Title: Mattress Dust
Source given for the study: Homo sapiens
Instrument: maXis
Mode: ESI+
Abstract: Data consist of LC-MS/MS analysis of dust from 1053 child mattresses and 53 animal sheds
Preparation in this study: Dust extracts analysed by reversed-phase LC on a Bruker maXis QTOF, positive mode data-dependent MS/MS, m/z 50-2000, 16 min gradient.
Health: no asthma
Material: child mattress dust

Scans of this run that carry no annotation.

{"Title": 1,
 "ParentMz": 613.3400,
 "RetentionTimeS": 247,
 "mz": [303.049, 613.339],
 "ab": [0.02, 1.00]}

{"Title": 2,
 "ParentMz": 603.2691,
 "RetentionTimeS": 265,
 "mz": [227.059, 228.063, 245.069, 246.072, 263.080, 264.082, 415.164, 416.166, 417.164, 433.174],
 "ab": [0.42, 0.05, 0.46, 0.07, 0.31, 0.04, 1.00, 0.25, 0.04, 0.06]}

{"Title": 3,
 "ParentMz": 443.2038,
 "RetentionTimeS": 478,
 "mz": [142.937, 363.247, 443.204],
 "ab": [0.13, 0.05, 1.00]}

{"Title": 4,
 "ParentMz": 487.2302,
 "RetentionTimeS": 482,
 "mz": [142.938, 365.145, 367.280, 383.161, 401.162, 407.274, 419.175, 437.179, 438.188, 487.230],
 "ab": [0.10, 0.05, 0.07, 0.07, 0.06, 0.04, 0.16, 0.08, 0.04, 1.00]}

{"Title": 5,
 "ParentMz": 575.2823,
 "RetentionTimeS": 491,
 "mz": [455.331, 456.343, 495.329, 575.283],
 "ab": [0.09, 0.03, 0.05, 1.00]}

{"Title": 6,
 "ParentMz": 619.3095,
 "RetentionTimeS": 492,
 "mz": [499.359, 500.376, 539.353, 617.368, 619.308],
 "ab": [0.08, 0.03, 0.02, 0.02, 1.00]}

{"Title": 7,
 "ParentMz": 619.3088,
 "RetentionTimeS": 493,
 "mz": [265.104, 499.356, 500.360, 539.357, 617.277, 617.376, 619.308],
 "ab": [0.01, 0.06, 0.01, 0.01, 0.01, 0.01, 1.00]}

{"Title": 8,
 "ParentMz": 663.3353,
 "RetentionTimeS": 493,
 "mz": [543.384, 544.382, 663.334],
 "ab": [0.05, 0.02, 1.00]}

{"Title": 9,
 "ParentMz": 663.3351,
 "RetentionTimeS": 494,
 "mz": [543.384, 544.387, 561.396, 562.398, 563.393, 583.387, 663.335],
 "ab": [0.05, 0.02, 0.01, 0.01, 0.01, 0.01, 1.00]}

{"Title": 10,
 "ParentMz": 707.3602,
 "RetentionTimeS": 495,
 "mz": [587.411, 605.428, 606.420, 607.429, 707.360],
 "ab": [0.03, 0.03, 0.02, 0.03, 1.00]}

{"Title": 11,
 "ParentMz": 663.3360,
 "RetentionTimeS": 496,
 "mz": [239.090, 543.387, 544.384, 561.408, 563.406, 663.336],
 "ab": [0.01, 0.05, 0.02, 0.01, 0.01, 1.00]}

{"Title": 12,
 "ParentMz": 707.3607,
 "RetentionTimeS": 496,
 "mz": [587.409, 588.409, 605.421, 606.417, 607.434, 707.361],
 "ab": [0.04, 0.02, 0.02, 0.03, 0.02, 1.00]}

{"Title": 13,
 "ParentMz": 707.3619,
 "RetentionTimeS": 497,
 "mz": [587.413, 588.399, 605.420, 606.428, 607.428, 707.361],
 "ab": [0.03, 0.02, 0.03, 0.02, 0.04, 1.00]}

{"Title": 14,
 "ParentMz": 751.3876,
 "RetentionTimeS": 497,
 "mz": [133.090, 177.111, 631.440, 649.447, 650.447, 651.453, 652.465, 751.385],
 "ab": [0.04, 0.03, 0.03, 0.05, 0.05, 0.05, 0.03, 1.00]}

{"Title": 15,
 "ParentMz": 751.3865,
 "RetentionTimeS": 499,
 "mz": [166.092, 649.460, 650.450, 751.389],
 "ab": [0.05, 0.03, 0.04, 1.00]}

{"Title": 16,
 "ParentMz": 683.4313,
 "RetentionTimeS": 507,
 "mz": [683.432],
 "ab": [1.00]}

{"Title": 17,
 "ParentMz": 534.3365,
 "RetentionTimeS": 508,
 "mz": [133.086, 177.110, 333.189, 377.218, 531.331, 531.815, 532.352, 534.334],
 "ab": [0.06, 0.05, 0.06, 0.04, 0.04, 0.06, 0.03, 1.00]}

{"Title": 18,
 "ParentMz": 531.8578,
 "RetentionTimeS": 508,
 "mz": [133.085, 144.076, 177.112, 221.135, 289.164, 333.188, 375.193, 421.231, 463.253],
 "ab": [1.00, 0.95, 0.65, 0.35, 0.61, 0.94, 0.46, 0.58, 0.46]}

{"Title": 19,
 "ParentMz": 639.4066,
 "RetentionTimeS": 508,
 "mz": [639.407],
 "ab": [1.00]}

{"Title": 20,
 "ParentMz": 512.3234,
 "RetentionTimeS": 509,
 "mz": [133.086, 144.075, 177.112, 289.162, 333.189, 371.235, 509.822, 512.322],
 "ab": [0.06, 0.08, 0.04, 0.03, 0.09, 0.04, 0.05, 1.00]}

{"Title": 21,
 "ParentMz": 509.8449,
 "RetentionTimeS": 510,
 "mz": [133.083, 144.076, 177.112, 289.159, 333.189, 377.210, 419.224, 421.221, 507.327, 508.327],
 "ab": [0.20, 0.15, 0.09, 0.10, 0.16, 0.07, 0.07, 0.07, 1.00, 0.47]}

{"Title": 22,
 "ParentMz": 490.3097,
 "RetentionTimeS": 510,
 "mz": [133.087, 144.074, 333.189, 377.219, 481.261, 487.306, 487.805, 488.325, 488.370, 490.310],
 "ab": [0.06, 0.04, 0.07, 0.05, 0.03, 0.06, 0.04, 0.03, 0.05, 1.00]}

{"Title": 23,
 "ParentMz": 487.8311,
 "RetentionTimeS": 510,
 "mz": [133.087, 134.089, 144.076, 177.112, 221.134, 265.170, 333.186, 375.196, 377.213, 419.221],
 "ab": [0.63, 0.22, 0.21, 1.00, 0.28, 0.27, 0.41, 0.24, 0.37, 0.31]}

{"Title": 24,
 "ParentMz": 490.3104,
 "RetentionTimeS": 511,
 "mz": [133.085, 144.077, 177.112, 333.188, 479.247, 487.804, 490.309],
 "ab": [0.06, 0.06, 0.05, 0.07, 0.05, 0.06, 1.00]}

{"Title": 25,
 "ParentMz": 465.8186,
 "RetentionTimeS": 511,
 "mz": [133.085, 144.077, 177.112, 221.137, 289.158, 333.185, 377.205, 419.225, 463.300, 464.305],
 "ab": [0.18, 0.22, 0.28, 0.13, 0.11, 0.08, 0.12, 0.08, 1.00, 0.53]}

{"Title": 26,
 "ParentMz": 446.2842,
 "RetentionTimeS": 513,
 "mz": [133.087, 166.089, 277.096, 333.186, 375.193, 377.212, 437.235, 443.280, 444.275, 446.283],
 "ab": [0.05, 0.04, 0.05, 0.09, 0.04, 0.05, 0.06, 0.08, 0.04, 1.00]}

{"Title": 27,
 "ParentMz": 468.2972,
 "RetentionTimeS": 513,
 "mz": [133.087, 177.112, 289.168, 385.180, 465.292, 465.789, 468.297],
 "ab": [0.16, 0.17, 0.11, 0.10, 0.10, 0.09, 1.00]}

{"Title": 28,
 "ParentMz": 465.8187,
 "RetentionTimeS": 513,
 "mz": [127.033, 133.090, 144.079, 177.114, 199.093, 333.186, 337.161, 385.173, 463.301, 464.304],
 "ab": [0.04, 0.07, 0.04, 0.04, 0.04, 0.04, 0.07, 0.04, 1.00, 0.65]}

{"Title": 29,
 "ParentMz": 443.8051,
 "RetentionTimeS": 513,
 "mz": [133.085, 144.076, 166.090, 177.113, 233.071, 283.263, 289.160, 333.182, 377.213, 437.230],
 "ab": [1.00, 0.61, 0.35, 0.59, 0.42, 0.56, 0.43, 0.67, 0.66, 0.51]}

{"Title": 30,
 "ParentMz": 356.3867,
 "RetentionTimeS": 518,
 "mz": [106.085, 145.014, 198.219, 216.231, 217.233, 233.063, 251.079, 324.324, 354.354, 356.387],
 "ab": [0.05, 0.05, 0.07, 0.44, 0.05, 0.05, 0.07, 0.04, 0.17, 1.00]}

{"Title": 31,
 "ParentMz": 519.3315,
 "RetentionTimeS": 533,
 "mz": [133.087, 144.078, 162.987, 177.116, 289.154, 359.204, 377.224, 481.247, 517.370, 519.330],
 "ab": [0.07, 0.06, 0.05, 0.04, 0.05, 0.07, 0.05, 0.04, 0.82, 1.00]}

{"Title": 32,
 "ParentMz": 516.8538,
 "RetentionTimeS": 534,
 "mz": [133.085, 144.078, 177.109, 221.142, 333.184, 377.210],
 "ab": [1.00, 0.60, 0.89, 0.38, 0.47, 0.35]}

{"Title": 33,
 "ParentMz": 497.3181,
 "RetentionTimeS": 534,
 "mz": [133.086, 144.078, 177.110, 221.135, 333.190, 377.214, 481.271, 497.318],
 "ab": [0.13, 0.07, 0.07, 0.05, 0.06, 0.06, 0.04, 1.00]}

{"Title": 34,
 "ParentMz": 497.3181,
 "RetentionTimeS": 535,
 "mz": [133.085, 144.076, 177.108, 289.160, 333.191, 377.211, 427.205, 494.812, 497.317],
 "ab": [0.05, 0.07, 0.06, 0.04, 0.05, 0.05, 0.05, 0.05, 1.00]}

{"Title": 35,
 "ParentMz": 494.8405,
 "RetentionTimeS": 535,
 "mz": [133.087, 144.077, 166.087, 177.114, 221.140, 289.158, 333.186, 427.206, 463.255],
 "ab": [0.74, 1.00, 0.88, 0.70, 0.42, 0.61, 0.86, 0.65, 0.43]}

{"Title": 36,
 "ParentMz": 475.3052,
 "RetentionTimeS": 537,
 "mz": [144.080, 177.115, 311.294, 333.182, 375.207, 377.217, 472.792, 473.343, 475.304],
 "ab": [0.05, 0.07, 0.09, 0.13, 0.08, 0.06, 0.07, 0.66, 1.00]}

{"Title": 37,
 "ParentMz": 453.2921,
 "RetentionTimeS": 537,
 "mz": [133.086, 177.113, 377.215, 419.218, 453.290],
 "ab": [0.09, 0.11, 0.09, 0.06, 1.00]}

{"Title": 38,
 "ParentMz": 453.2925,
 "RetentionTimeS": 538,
 "mz": [133.087, 451.286, 453.293],
 "ab": [0.11, 0.16, 1.00]}

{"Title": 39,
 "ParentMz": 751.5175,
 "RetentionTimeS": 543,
 "mz": [751.515],
 "ab": [1.00]}

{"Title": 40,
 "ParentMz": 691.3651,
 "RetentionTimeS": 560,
 "mz": [589.422, 691.367],
 "ab": [0.04, 1.00]}

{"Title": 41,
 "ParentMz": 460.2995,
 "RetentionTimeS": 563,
 "mz": [133.090, 333.185, 457.281, 457.352, 460.299],
 "ab": [0.08, 0.08, 0.08, 0.06, 1.00]}

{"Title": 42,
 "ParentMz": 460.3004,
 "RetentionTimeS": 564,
 "mz": [144.077, 177.114, 333.185, 460.300],
 "ab": [0.05, 0.06, 0.10, 1.00]}

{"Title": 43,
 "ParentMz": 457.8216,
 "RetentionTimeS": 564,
 "mz": [133.088, 144.076, 221.138, 333.189, 419.229],
 "ab": [0.72, 0.56, 0.65, 1.00, 0.53]}

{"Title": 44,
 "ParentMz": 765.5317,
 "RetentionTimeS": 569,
 "mz": [765.531],
 "ab": [1.00]}

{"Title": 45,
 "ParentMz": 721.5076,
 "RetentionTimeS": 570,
 "mz": [721.507],
 "ab": [1.00]}

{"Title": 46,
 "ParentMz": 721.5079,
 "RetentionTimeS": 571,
 "mz": [721.507],
 "ab": [1.00]}

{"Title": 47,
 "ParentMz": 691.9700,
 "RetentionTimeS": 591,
 "mz": [133.085, 144.075, 166.089, 177.111, 178.112, 188.107, 221.134, 289.166, 333.194, 334.188],
 "ab": [0.82, 0.98, 0.48, 1.00, 0.35, 0.28, 0.30, 0.36, 0.28, 0.27]}

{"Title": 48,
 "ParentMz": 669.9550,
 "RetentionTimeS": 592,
 "mz": [133.085, 144.076, 166.091, 177.110, 188.102, 210.111, 221.137, 289.161],
 "ab": [1.00, 0.55, 0.41, 0.40, 0.51, 0.16, 0.27, 0.17]}

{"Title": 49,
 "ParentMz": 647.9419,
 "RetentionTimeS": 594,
 "mz": [133.088, 144.074, 166.089, 177.111, 188.101, 221.137, 333.186, 375.199, 377.226, 463.261],
 "ab": [1.00, 0.34, 0.64, 0.85, 0.31, 0.38, 0.51, 0.21, 0.24, 0.22]}

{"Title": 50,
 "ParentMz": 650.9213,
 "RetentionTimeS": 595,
 "mz": [144.076, 166.088, 177.113, 210.116, 647.465, 648.467, 650.920],
 "ab": [0.07, 0.08, 0.08, 0.06, 0.11, 0.17, 1.00]}

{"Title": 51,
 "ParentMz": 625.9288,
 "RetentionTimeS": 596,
 "mz": [133.085, 144.075, 166.090, 177.113, 188.102, 333.186],
 "ab": [1.00, 0.90, 0.78, 0.96, 0.51, 0.43]}

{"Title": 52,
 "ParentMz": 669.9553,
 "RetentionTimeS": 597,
 "mz": [133.086, 144.076, 155.097, 166.092, 177.112, 188.101, 210.114, 221.140, 333.185, 457.306],
 "ab": [0.66, 0.86, 0.28, 0.23, 1.00, 0.32, 0.35, 0.41, 0.37, 0.28]}

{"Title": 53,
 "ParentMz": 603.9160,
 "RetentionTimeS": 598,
 "mz": [133.087, 144.079, 177.113, 210.114, 221.139, 333.187],
 "ab": [1.00, 0.86, 0.91, 0.83, 0.54, 0.57]}

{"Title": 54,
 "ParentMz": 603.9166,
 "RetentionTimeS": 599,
 "mz": [133.087, 144.077, 166.088, 177.112, 188.098, 221.137, 289.164],
 "ab": [1.00, 0.70, 0.42, 0.34, 0.84, 0.72, 0.41]}

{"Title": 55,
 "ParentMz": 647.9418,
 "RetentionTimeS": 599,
 "mz": [133.087, 144.077, 166.088, 177.111, 188.100, 331.165, 333.188, 377.213, 441.316, 507.291],
 "ab": [0.99, 0.58, 0.71, 1.00, 0.95, 0.32, 0.57, 0.34, 0.32, 0.27]}

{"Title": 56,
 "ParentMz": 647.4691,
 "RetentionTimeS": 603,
 "mz": [606.388, 647.468],
 "ab": [0.01, 1.00]}

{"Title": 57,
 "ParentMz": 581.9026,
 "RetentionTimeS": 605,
 "mz": [102.066, 133.085, 144.076, 177.111, 221.138, 283.261, 284.260, 333.190, 421.237, 570.311],
 "ab": [0.25, 1.00, 0.56, 0.66, 0.24, 0.76, 0.30, 0.34, 0.22, 0.22]}

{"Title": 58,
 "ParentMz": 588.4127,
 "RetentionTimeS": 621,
 "mz": [227.121, 588.415],
 "ab": [0.17, 1.00]}

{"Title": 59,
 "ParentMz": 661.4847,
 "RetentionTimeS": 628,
 "mz": [133.085, 661.485],
 "ab": [0.01, 1.00]}

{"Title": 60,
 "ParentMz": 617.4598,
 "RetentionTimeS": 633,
 "mz": [617.460],
 "ab": [1.00]}

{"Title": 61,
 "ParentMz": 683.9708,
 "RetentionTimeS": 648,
 "mz": [133.085, 144.075, 166.090, 177.112, 210.108, 221.136, 254.135, 421.239, 657.369],
 "ab": [0.69, 1.00, 0.43, 0.74, 0.32, 0.38, 0.52, 0.37, 0.29]}

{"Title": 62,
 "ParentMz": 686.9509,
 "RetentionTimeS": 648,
 "mz": [133.085, 144.075, 166.088, 177.110, 188.100, 210.119, 221.133, 333.188, 421.242, 686.951],
 "ab": [0.16, 0.05, 0.07, 0.04, 0.07, 0.06, 0.14, 0.05, 0.05, 1.00]}

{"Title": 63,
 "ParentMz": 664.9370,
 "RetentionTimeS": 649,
 "mz": [133.085, 144.076, 166.088, 177.109, 333.182, 664.935],
 "ab": [0.10, 0.15, 0.06, 0.13, 0.05, 1.00]}

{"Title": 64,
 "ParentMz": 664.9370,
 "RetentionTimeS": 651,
 "mz": [133.086, 144.079, 166.089, 377.210, 664.938],
 "ab": [0.13, 0.11, 0.12, 0.09, 1.00]}

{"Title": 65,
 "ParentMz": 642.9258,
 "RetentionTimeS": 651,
 "mz": [133.088, 144.077, 166.086, 177.108, 221.140, 377.217, 642.924],
 "ab": [0.05, 0.04, 0.05, 0.03, 0.04, 0.04, 1.00]}

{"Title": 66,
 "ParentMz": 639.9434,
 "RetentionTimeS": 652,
 "mz": [133.086, 144.075, 166.088, 177.114, 210.114, 221.137, 377.218, 421.237, 501.330, 613.346],
 "ab": [1.00, 0.70, 0.55, 0.72, 0.42, 0.23, 0.33, 0.32, 0.21, 0.20]}

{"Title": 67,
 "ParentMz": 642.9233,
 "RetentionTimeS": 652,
 "mz": [166.090, 177.111, 642.924],
 "ab": [0.14, 0.09, 1.00]}

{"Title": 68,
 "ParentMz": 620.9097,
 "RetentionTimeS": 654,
 "mz": [133.087, 144.075, 166.090, 177.112, 188.100, 377.210, 613.345, 620.908],
 "ab": [0.04, 0.06, 0.06, 0.07, 0.07, 0.04, 0.06, 1.00]}

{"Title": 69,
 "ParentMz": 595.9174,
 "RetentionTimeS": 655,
 "mz": [124.082, 133.085, 144.075, 166.089, 177.110, 188.101, 221.138, 421.236],
 "ab": [0.28, 1.00, 0.76, 0.54, 0.54, 0.41, 0.24, 0.48]}

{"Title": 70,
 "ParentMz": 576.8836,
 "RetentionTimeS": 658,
 "mz": [133.083, 144.077, 166.090, 333.194, 576.883],
 "ab": [0.13, 0.18, 0.08, 0.09, 1.00]}

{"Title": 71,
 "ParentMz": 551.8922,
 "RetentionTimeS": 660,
 "mz": [133.085, 144.076, 155.100, 166.086, 177.111, 178.119, 210.113, 221.135, 421.237],
 "ab": [0.73, 1.00, 0.40, 0.35, 0.97, 0.32, 0.52, 0.29, 0.35]}

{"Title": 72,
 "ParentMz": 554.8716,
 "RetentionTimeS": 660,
 "mz": [133.089, 166.087, 188.101, 221.138, 377.207, 525.279, 554.872],
 "ab": [0.07, 0.12, 0.09, 0.09, 0.08, 0.10, 1.00]}

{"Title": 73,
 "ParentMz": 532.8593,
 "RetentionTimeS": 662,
 "mz": [133.086, 144.074, 166.089, 177.114, 334.196, 377.211, 422.238, 532.861],
 "ab": [0.09, 0.10, 0.07, 0.08, 0.07, 0.10, 0.08, 1.00]}

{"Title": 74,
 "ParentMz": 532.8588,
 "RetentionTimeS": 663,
 "mz": [133.086, 144.074, 377.208, 532.859],
 "ab": [0.14, 0.17, 0.12, 1.00]}

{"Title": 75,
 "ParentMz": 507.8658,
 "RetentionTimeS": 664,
 "mz": [133.086, 144.075, 166.088, 177.112, 377.217, 413.282, 437.235, 481.261],
 "ab": [0.94, 1.00, 0.39, 0.83, 0.38, 0.44, 0.43, 0.59]}

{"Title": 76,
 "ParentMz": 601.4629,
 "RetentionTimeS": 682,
 "mz": [601.380, 601.463, 601.795],
 "ab": [0.01, 1.00, 0.01]}

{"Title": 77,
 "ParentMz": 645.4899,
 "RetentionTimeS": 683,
 "mz": [645.488],
 "ab": [1.00]}

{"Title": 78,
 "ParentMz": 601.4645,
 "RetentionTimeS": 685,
 "mz": [599.451, 601.464],
 "ab": [0.04, 1.00]}
